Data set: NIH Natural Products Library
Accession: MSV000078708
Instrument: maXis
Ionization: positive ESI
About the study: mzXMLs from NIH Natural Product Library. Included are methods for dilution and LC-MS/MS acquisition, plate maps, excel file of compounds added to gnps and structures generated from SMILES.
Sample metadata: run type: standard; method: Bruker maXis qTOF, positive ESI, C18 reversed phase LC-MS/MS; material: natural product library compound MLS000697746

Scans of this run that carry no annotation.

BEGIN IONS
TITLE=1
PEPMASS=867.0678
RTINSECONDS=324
154.831 34
187.054 28
195.109 34
201.141 48
236.127 31
237.085 43
256.036 27
256.103 32
257.152 35
281.005 36
289.171 39
318.036 32
338.948 50
426.069 36
434.205 30
436.073 39
443.285 42
451.984 40
453.167 100
454.149 53
454.179 29
455.151 28
455.180 30
456.723 30
457.327 28
466.877 34
516.822 30
525.236 29
551.351 29
565.139 42
583.742 31
630.073 28
684.673 32
725.757 31
734.992 47
829.995 28
END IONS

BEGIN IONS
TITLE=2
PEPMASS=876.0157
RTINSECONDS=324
107.970 58
183.959 45
199.085 42
221.130 40
249.118 48
263.135 43
279.043 40
286.139 45
291.089 42
308.091 89
309.083 46
309.104 44
329.254 44
332.991 38
345.165 43
351.114 48
381.249 42
409.167 41
419.889 48
531.195 100
532.175 43
532.222 37
547.229 37
591.195 38
591.232 53
592.221 72
594.990 40
610.214 46
615.288 39
647.031 60
653.249 44
674.033 40
694.257 43
694.299 37
732.523 36
797.049 55
END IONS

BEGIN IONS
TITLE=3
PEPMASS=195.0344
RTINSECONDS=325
121.032 100
141.927 7
149.062 35
150.066 31
156.961 20
193.066 24
END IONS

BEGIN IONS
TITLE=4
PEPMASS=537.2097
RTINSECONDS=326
133.066 47
137.059 51
140.043 32
144.078 61
156.941 36
164.066 43
177.084 34
181.060 67
195.073 45
203.107 48
204.944 36
209.073 47
209.099 100
242.079 47
274.850 35
289.096 45
296.867 39
308.032 32
313.897 38
322.045 23
328.878 42
340.864 31
346.038 47
350.071 45
366.099 31
383.919 34
401.215 33
433.194 26
434.230 32
464.261 28
477.951 53
481.158 32
481.263 39
485.297 40
519.731 46
535.341 56
END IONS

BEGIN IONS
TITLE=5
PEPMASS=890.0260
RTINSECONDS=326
105.036 30
107.969 27
133.978 33
158.060 33
169.093 25
172.001 22
181.055 29
194.107 38
209.136 29
220.078 38
224.109 22
227.104 41
239.146 35
251.117 25
291.706 20
292.912 32
322.103 100
323.093 18
334.143 32
371.162 22
380.037 25
469.163 21
509.217 25
531.192 63
554.773 38
563.493 21
591.219 20
592.817 28
596.054 38
633.996 25
702.905 20
710.237 28
734.652 17
741.714 20
796.122 20
842.715 32
END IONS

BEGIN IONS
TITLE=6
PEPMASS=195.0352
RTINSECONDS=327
95.046 20
121.029 100
121.955 28
135.120 23
139.034 20
149.061 19
151.109 15
156.958 15
158.090 27
END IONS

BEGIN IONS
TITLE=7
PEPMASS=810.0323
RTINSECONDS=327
116.927 39
124.165 32
158.964 20
165.064 35
173.055 37
199.843 5
242.927 23
270.060 5
276.171 30
286.103 100
287.005 14
326.917 46
400.453 29
436.880 24
443.159 27
454.242 20
484.780 14
487.167 27
498.815 47
501.152 15
503.217 38
531.879 26
532.678 36
538.759 21
538.888 9
547.194 22
548.196 58
625.714 40
626.366 24
654.418 5
661.237 37
697.044 16
743.335 16
750.303 25
791.042 20
794.932 18
END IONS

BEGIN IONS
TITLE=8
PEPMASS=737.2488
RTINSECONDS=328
187.111 100
219.069 71
280.161 55
294.187 62
333.132 88
368.364 67
386.795 64
408.981 86
425.872 67
426.862 100
432.055 69
435.171 76
475.234 83
475.868 62
481.232 67
490.136 60
503.752 76
504.834 100
514.860 76
537.406 86
538.999 81
541.812 74
551.379 79
565.105 83
569.100 98
569.233 93
576.517 69
585.161 60
594.800 98
601.698 76
604.425 86
618.075 81
635.178 95
700.469 83
706.079 88
733.777 62
END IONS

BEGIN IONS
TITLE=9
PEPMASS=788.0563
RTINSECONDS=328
107.982 45
118.070 35
161.059 38
170.106 45
175.100 31
213.095 26
218.104 49
219.128 37
231.062 35
243.934 31
253.006 41
259.128 38
264.124 100
265.111 29
267.105 33
269.155 38
295.130 27
313.135 42
328.286 42
331.141 35
369.159 35
373.147 26
373.174 30
436.884 27
479.771 27
480.844 38
482.167 28
486.797 36
500.256 38
512.748 26
600.815 26
651.885 28
661.273 41
665.734 28
758.694 28
767.143 29
END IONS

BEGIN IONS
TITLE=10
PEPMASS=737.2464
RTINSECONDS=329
124.077 60
135.009 93
157.100 100
158.936 52
183.104 52
218.083 69
253.124 69
299.137 72
305.213 67
311.988 78
342.909 88
353.894 78
371.169 71
381.183 76
386.975 62
434.835 78
437.179 60
445.277 81
451.755 76
453.483 83
456.829 59
461.097 52
474.215 91
517.102 67
537.401 69
537.701 74
565.120 52
566.137 53
598.782 71
607.831 62
607.919 55
651.290 83
653.319 76
716.680 59
734.732 69
735.067 74
END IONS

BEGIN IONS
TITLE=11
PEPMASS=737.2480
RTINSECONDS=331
105.032 48
105.065 54
124.847 62
186.913 52
195.106 73
196.117 46
200.075 61
208.124 46
213.121 58
225.126 59
239.134 70
242.131 82
242.165 63
247.090 69
253.155 54
269.116 79
275.140 65
318.935 49
329.174 51
353.167 51
372.171 48
419.159 61
423.002 62
429.271 51
430.960 63
433.127 48
437.059 85
514.946 56
661.566 58
666.135 46
675.817 56
677.262 100
678.253 46
691.161 66
705.160 52
735.477 52
END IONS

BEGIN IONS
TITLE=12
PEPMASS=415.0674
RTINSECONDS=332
107.085 30
115.055 18
119.084 100
120.083 31
121.102 23
133.030 19
133.063 54
135.082 17
172.984 26
189.074 29
257.024 8
258.878 14
290.173 20
296.202 25
299.279 9
321.206 15
327.151 24
412.365 33
END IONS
